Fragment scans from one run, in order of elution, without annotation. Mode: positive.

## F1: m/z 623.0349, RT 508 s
strong (>30%): 393.9715 475.9931 477.9901 540.0057 623.0316
medium (5-30%): 289.9457 331.9550 413.9783 455.9872 558.0183

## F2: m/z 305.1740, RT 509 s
strong (>30%): 305.1733
weak (<5%): 239.9609

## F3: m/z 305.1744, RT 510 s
strong (>30%): 305.1732

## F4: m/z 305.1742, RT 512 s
strong (>30%): 305.1734

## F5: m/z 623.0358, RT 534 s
strong (>30%): 331.9551 393.9709 477.9890 540.0059 623.0312
medium (5-30%): 351.9613 413.9774 455.9876 475.9941 558.0164

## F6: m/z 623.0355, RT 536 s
strong (>30%): 393.9717 455.9884 477.9895 540.0058 623.0312
medium (5-30%): 331.9538 351.9632 413.9769 475.9943 558.0149

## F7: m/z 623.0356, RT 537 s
strong (>30%): 393.9719 413.9778 477.9889 540.0072 623.0316
medium (5-30%): 331.9538 351.9603 455.9872 475.9944 558.0150

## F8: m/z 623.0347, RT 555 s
strong (>30%): 540.0067 621.4185 623.0315
medium (5-30%): 331.9549 393.9707 413.9772 455.9871 475.9931 477.9901 558.0176

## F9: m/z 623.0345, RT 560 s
strong (>30%): 477.9918 540.0069 621.4174 623.0309
medium (5-30%): 331.9551 393.9722 413.9787 455.9886 475.9944 558.0176

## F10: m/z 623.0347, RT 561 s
strong (>30%): 393.9715 475.9946 477.9900 540.0079 621.4203 623.0331
medium (5-30%): 289.9444 413.9777 415.9718 558.0168

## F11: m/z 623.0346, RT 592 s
strong (>30%): 477.9895 540.0074 623.0311
medium (5-30%): 331.9554 393.9716 413.9762 415.9732 455.9878 475.9922 558.0157

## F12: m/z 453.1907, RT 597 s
strong (>30%): 453.1882
medium (5-30%): 452.2739

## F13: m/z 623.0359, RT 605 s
strong (>30%): 393.9691 475.9946 477.9897 540.0072 623.0315
medium (5-30%): 331.9550 413.9753 415.9756 455.9885 558.0165

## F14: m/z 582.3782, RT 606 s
strong (>30%): 145.1344
medium (5-30%): 86.0968 128.1076 131.1184 146.1384 214.1555 582.3757
weak (<5%): 70.0297 114.0918 200.1389

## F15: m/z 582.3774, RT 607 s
strong (>30%): 145.1341
medium (5-30%): 86.0969 128.1073 131.1183 146.1373 214.1559 582.3729
weak (<5%): 70.0291 114.0922

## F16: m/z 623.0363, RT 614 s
strong (>30%): 331.9532 393.9710 455.9880 475.9943 477.9879 540.0065 558.0149 623.0317
medium (5-30%): 413.9788 415.9719

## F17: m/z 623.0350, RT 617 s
strong (>30%): 393.9708 477.9892 540.0062 623.0333
medium (5-30%): 289.9441 331.9530 413.9767 455.9898 475.9941 558.0184

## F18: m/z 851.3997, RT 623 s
strong (>30%): 437.1942
medium (5-30%): 438.1968 466.2880 467.2930
weak (<5%): 406.2588 439.1996

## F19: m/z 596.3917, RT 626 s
strong (>30%): 145.1342
medium (5-30%): 86.0963 128.1075 146.1379 214.1560 596.3896

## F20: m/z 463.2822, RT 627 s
strong (>30%): 395.2526 463.2781
medium (5-30%): 74.0604 351.2250

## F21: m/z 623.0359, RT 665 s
strong (>30%): 393.9723 475.9940 477.9908 540.0046 623.0314
medium (5-30%): 351.9613 413.9776 415.9733 455.9886 558.0186

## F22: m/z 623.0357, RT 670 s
strong (>30%): 393.9710 477.9888 540.0062 623.0314
medium (5-30%): 289.9430 413.9790 415.9713 455.9855 475.9942 558.0161

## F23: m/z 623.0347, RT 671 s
strong (>30%): 393.9707 477.9890 540.0060 623.0315
medium (5-30%): 331.9546 351.9605 413.9772 455.9861 475.9935 558.0178

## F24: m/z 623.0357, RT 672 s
strong (>30%): 393.9704 540.0056 623.0302
medium (5-30%): 331.9566 413.9774 415.9734 455.9880 475.9952 477.9877 558.0170

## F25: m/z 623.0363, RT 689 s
strong (>30%): 393.9704 477.9904 540.0047 558.0165 623.0311
medium (5-30%): 331.9543 413.9758 415.9724 455.9865 475.9965

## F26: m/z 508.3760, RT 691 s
strong (>30%): 145.1339 265.1777
medium (5-30%): 86.0967 128.1074 146.1377 214.1553 266.1813 508.3733
weak (<5%): 70.0294

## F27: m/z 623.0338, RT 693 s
strong (>30%): 393.9711 477.9883 540.0057 623.0307
medium (5-30%): 331.9542 413.9786 415.9734 455.9879 475.9932 558.0159

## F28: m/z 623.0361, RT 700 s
strong (>30%): 331.9552 393.9707 455.9869 475.9939 477.9898 540.0051 558.0168 623.0314
medium (5-30%): 351.9624 413.9783

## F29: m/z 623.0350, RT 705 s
strong (>30%): 393.9702 477.9896 540.0069 623.0310
medium (5-30%): 331.9539 413.9769 415.9748 455.9873 475.9954 558.0168

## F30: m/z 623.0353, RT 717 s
strong (>30%): 393.9711 477.9881 540.0046 558.0150 623.0291
medium (5-30%): 331.9532 413.9769 415.9711 455.9883 475.9918

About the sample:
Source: Burkholderia cenocepacia
MS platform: impact II
This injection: method: positive mode, impact II; genotype: wild type; medium: synthetic CF sputum medium (SCFM2); strain: J2315
Title: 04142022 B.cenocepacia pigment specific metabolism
